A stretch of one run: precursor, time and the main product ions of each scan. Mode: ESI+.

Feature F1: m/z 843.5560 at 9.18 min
strong (>30%): 843.560
medium (5-30%): 87.044 820.555 821.053 841.080 841.230 841.583 841.914
weak (<5%): 337.106 839.587

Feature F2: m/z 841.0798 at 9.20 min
strong (>30%): 87.044 337.106 820.549 821.056 841.080
medium (5-30%): 81.033 115.078 821.558 822.045 839.573

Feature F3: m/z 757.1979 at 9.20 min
strong (>30%): 117.091 175.131 233.173 267.182 438.289 447.292 467.306 496.333 505.334 737.508

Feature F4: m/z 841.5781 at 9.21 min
strong (>30%): 87.045 820.546 821.055 841.579
medium (5-30%): 117.088 203.127 337.102 655.456 821.556 838.612

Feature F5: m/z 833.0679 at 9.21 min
strong (>30%): 87.043 117.091 203.127 229.144
medium (5-30%): 157.121 175.133 200.116 233.176 258.160 337.107

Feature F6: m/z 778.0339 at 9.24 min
strong (>30%): 778.037
medium (5-30%): 87.043 99.080 101.097 157.123 175.131 503.320 694.003 775.062 775.577

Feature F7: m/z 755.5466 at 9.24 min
strong (>30%): 99.080 101.097 117.091 157.120 175.135 267.180 389.254 438.286 467.309 496.329

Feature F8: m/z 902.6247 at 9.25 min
strong (>30%): 900.146 900.641 902.631
medium (5-30%): 117.089 135.118 215.141 268.168 531.548 587.550 899.103

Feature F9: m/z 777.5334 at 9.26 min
strong (>30%): 777.535
medium (5-30%): 157.124 186.120 188.943 206.141 233.174 302.210 693.994 775.063 775.589

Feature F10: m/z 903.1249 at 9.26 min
strong (>30%): 903.125
medium (5-30%): 117.092 899.110 899.948 900.155 900.636 901.150 901.588
weak (<5%): 559.532 679.460

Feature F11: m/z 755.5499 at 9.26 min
strong (>30%): 99.081 117.090 157.120 175.133 233.173 247.830 267.177 380.244 438.287 737.506

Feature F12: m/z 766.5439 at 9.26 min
strong (>30%): 764.193 764.526 764.864
medium (5-30%): 157.123 762.517 762.875 763.015 763.518 763.843 764.029

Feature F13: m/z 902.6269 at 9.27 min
strong (>30%): 902.622
medium (5-30%): 117.090 899.126 900.143 900.648
weak (<5%): 233.181 337.107 447.295 735.468 900.755

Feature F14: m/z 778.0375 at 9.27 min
strong (>30%): 778.034
medium (5-30%): 87.044 101.093 175.127 337.108 510.817 699.446 775.060 775.558 776.050

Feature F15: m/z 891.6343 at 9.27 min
strong (>30%): 117.091 175.135 186.127 233.177 539.239 540.248
medium (5-30%): 302.202 337.108 360.249 615.252

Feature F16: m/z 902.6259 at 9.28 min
strong (>30%): 902.627
medium (5-30%): 900.141 900.652
weak (<5%): 117.089 175.132 291.218 302.208 337.100 814.516 815.559

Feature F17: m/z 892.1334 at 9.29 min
strong (>30%): 117.091 175.132 244.169 539.239
medium (5-30%): 115.076 186.125 233.173 389.248 540.241 563.373

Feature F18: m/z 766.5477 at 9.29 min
strong (>30%): 764.194 764.527 764.864
medium (5-30%): 87.044 99.080 762.528 763.014 763.212 763.518 763.853

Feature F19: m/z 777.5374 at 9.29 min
strong (>30%): 777.535
medium (5-30%): 81.035 99.079 117.089 157.124 175.135 305.201 757.026 775.064 775.569

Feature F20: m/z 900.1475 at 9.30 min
strong (>30%): 175.132 895.705 896.701 900.143
medium (5-30%): 371.241 447.296 621.411 896.556 897.647 897.712

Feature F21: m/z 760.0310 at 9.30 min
strong (>30%): 81.031 99.082 117.091 175.133 247.831 409.266 438.289 505.336 525.351 757.522

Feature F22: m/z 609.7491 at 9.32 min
strong (>30%): 609.750
medium (5-30%): 186.124 215.145 448.286 505.331 603.696
weak (<5%): 81.031 175.137 244.170 606.423

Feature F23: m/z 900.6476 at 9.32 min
strong (>30%): 900.648
medium (5-30%): 87.041 99.083 117.093 175.135 233.174 291.227 841.899 896.709 897.703

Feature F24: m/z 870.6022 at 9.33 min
strong (>30%): 533.253 592.268 593.275 594.279
medium (5-30%): 459.219 460.226 534.256 710.666 711.666 870.598

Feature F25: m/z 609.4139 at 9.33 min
strong (>30%): 609.413
medium (5-30%): 81.031 117.090 186.120 233.169 247.826
weak (<5%): 175.131 232.128 331.740 422.731

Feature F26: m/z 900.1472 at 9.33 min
strong (>30%): 117.091 895.706 896.699 900.145
medium (5-30%): 99.079 233.178 337.104 371.236 794.535 814.534

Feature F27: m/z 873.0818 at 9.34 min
strong (>30%): 593.276 871.574 873.077
medium (5-30%): 533.256 534.260 592.268 594.278 710.664 870.101 870.605

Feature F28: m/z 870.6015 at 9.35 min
strong (>30%): 533.255 592.269 593.278 594.278
medium (5-30%): 459.219 460.224 461.232 534.256 710.666 870.598

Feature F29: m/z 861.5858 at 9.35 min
strong (>30%): 87.044
medium (5-30%): 99.080 117.091 157.122 175.132 200.122 203.128 258.166 261.166 287.187

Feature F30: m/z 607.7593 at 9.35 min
strong (>30%): 117.092 215.145 267.185 337.105 363.923 370.235 371.265 503.883 604.413 605.398

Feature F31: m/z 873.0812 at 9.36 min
strong (>30%): 533.256 593.275 871.573 873.079
medium (5-30%): 534.259 592.266 594.281 710.664 870.101 870.598

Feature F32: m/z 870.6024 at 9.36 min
strong (>30%): 533.256 593.275 594.281
medium (5-30%): 459.221 460.227 534.261 592.266 710.662 850.076 870.595

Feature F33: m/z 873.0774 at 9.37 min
strong (>30%): 533.255 593.276 871.574 873.080
medium (5-30%): 592.268 594.278 710.666 870.103 870.601 871.110

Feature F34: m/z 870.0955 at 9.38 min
strong (>30%): 533.254 592.266 593.274 594.282
medium (5-30%): 87.044 459.217 460.226 534.260 710.665 870.101

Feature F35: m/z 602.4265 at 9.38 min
strong (>30%): 117.089 215.142 227.821 229.140 233.176 244.171 365.137 438.291 447.230 599.464

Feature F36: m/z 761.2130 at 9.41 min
strong (>30%): 99.079 117.090 157.120 371.239 380.251 409.268 438.288 447.292 467.314 496.828

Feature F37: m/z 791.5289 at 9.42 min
strong (>30%): 206.142 789.050 789.555 791.534
medium (5-30%): 157.119 233.177 337.104 764.540 787.525 788.571

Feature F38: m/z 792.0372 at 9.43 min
strong (>30%): 789.560 792.033
medium (5-30%): 99.081 115.073 117.092 175.132 206.139 769.040 789.057 790.070

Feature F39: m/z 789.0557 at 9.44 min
strong (>30%): 99.080 157.120 337.106 768.531 769.024 786.016 786.535 787.046 787.541 789.052

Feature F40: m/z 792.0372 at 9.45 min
strong (>30%): 789.053 789.562 792.036
medium (5-30%): 87.043 99.080 117.092 157.124 175.136 206.140 790.075

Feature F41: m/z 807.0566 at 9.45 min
strong (>30%): 807.056
medium (5-30%): 99.080 117.091 258.162 302.203 803.217 804.081 804.574 805.072 805.524

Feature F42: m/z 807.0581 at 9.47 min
strong (>30%): 807.054
medium (5-30%): 117.090 175.134 235.161 337.103 803.570 804.108 804.583 805.091 805.540

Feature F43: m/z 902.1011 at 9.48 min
strong (>30%): 902.101
medium (5-30%): 87.043 203.128 878.594 879.098 879.595 899.128 899.629 900.130
weak (<5%): 115.072

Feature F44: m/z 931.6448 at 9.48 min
strong (>30%): 931.647
medium (5-30%): 117.092 337.102 928.650 929.172 929.672
weak (<5%): 115.071 233.169 371.245 927.718

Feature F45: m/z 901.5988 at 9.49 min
strong (>30%): 901.600
medium (5-30%): 87.044 878.602 879.098 879.588 899.122 899.623
weak (<5%): 200.124 341.192 533.331

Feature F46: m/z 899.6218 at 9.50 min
strong (>30%): 87.044 878.592 879.102 895.721 899.623
medium (5-30%): 81.030 203.128 841.921 879.609 897.649

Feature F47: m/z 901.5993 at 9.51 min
strong (>30%): 901.599
medium (5-30%): 87.044 878.594 879.110 879.605 899.122 899.628
weak (<5%): 261.169 850.087 897.654

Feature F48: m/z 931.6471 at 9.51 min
strong (>30%): 931.649
medium (5-30%): 117.092 175.133 929.173 929.670
weak (<5%): 81.032 186.127 273.186 302.715 928.684

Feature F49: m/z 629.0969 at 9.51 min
strong (>30%): 629.097
medium (5-30%): 81.032 117.090 186.123 233.177 244.161 247.832 273.183 331.212 505.331

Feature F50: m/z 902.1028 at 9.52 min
strong (>30%): 902.101
medium (5-30%): 87.043 878.598 879.100 899.120 899.623 900.122
weak (<5%): 203.126 879.602 880.105

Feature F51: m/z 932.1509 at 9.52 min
strong (>30%): 932.149
medium (5-30%): 117.089 929.169 929.674 930.172 930.646
weak (<5%): 233.171 880.944 928.175 929.610

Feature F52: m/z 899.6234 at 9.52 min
strong (>30%): 87.044 878.590 899.625
medium (5-30%): 117.089 203.128 417.246 850.077 879.102 879.598 895.706

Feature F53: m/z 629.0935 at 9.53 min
strong (>30%): 629.096
medium (5-30%): 81.031 117.093 175.133 186.125 190.899 215.148 247.830 621.442
weak (<5%): 623.677

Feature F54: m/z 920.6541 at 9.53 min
strong (>30%): 117.092 175.136 215.146 233.174 453.945 565.964 677.978 789.994 916.612 917.118

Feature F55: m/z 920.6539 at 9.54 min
strong (>30%): 117.088 175.132 215.144 321.931 677.972 789.991 916.640
medium (5-30%): 186.123 233.172 250.909

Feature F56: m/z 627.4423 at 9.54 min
strong (>30%): 81.028 115.073 117.091 140.068 157.099 175.140 186.125 233.044 244.163 373.117

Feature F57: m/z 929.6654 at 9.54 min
strong (>30%): 175.131 929.666
medium (5-30%): 115.076 117.088 233.172 371.252 795.567 844.568 926.687 927.214

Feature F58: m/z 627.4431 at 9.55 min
strong (>30%): 118.092 186.122 208.911 233.176 247.831 248.165 267.169 291.221 305.880 342.220

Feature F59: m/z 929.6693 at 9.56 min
strong (>30%): 929.667
medium (5-30%): 117.090 159.142 273.187 337.103 587.549 621.410 920.659 926.671 928.133

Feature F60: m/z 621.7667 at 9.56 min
strong (>30%): 117.089 619.362 619.417
medium (5-30%): 118.095 168.081 186.124 190.901 337.104 515.313 573.354

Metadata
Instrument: maXis
Study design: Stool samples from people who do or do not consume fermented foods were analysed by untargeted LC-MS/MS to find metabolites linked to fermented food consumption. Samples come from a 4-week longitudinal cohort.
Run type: blank
Project: Danone fermentation study
Tags: fecal, fermentation, fermented foods
Repository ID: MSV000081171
